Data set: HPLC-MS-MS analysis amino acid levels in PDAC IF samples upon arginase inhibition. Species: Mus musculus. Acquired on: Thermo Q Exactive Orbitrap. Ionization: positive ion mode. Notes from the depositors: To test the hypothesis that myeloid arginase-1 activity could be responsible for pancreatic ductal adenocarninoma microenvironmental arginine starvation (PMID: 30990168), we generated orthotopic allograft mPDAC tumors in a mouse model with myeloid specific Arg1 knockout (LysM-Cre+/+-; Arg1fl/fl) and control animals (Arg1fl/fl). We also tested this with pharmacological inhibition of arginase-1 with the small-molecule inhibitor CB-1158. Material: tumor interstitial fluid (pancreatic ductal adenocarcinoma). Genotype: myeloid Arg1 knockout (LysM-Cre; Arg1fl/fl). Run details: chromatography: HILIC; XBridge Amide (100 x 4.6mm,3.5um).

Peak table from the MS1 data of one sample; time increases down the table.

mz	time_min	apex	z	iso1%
267.1336	8.42	2.7e5	-	-
244.0939	8.42	2.4e5	-	-
194.9450	8.42	2.0e5	-	-
162.9970	8.42	1.8e5	-	-
213.0153	8.42	1.8e5	-	-
183.0610	8.42	1.5e5	-	-
153.9909	8.42	1.3e5	-	-
281.0389	8.42	1.2e5	-	-
150.9766	8.42	9.3e4	-	-
282.0498	8.42	7.4e4	-	-
93.0649	8.42	7.3e4	-	-
60.0802	8.45	1.1e5	-	-
97.0283	8.45	9.0e4	-	-
134.0184	8.47	3.7e5	-	-
149.9925	8.47	3.6e5	-	-
161.1551	8.47	2.0e5	-	-
163.0778	8.47	1.9e5	-	-
220.1650	8.47	1.7e5	-	-
84.0573	8.47	9.7e4	-	-
265.2117	8.49	8.9e5	1	12
367.1489	8.49	7.0e5	1	20
190.1294	8.49	5.9e5	-	-
192.0143	8.49	4.2e5	-	-
176.0407	8.49	2.8e5	-	-
126.0548	8.49	2.0e5	-	-
230.0785	8.49	1.7e5	-	-
165.9660	8.49	1.7e5	-	-
60.0807	8.49	1.5e5	-	-
72.0550	8.49	1.1e5	-	-
160.1334	8.49	7.7e4	-	-
132.0588	8.52	7.8e5	-	-
301.1016	8.52	1.9e5	-	-
207.9880	8.52	1.9e5	-	-
230.0442	8.52	1.7e5	-	-
87.0785	8.52	1.7e5	-	-
338.3406	8.52	6.1e4	-	-
285.1274	8.54	1.0e6	-	-
264.1426	8.54	4.7e5	-	-
152.0219	8.54	4.7e5	-	-
416.1967	8.54	4.0e5	-	-
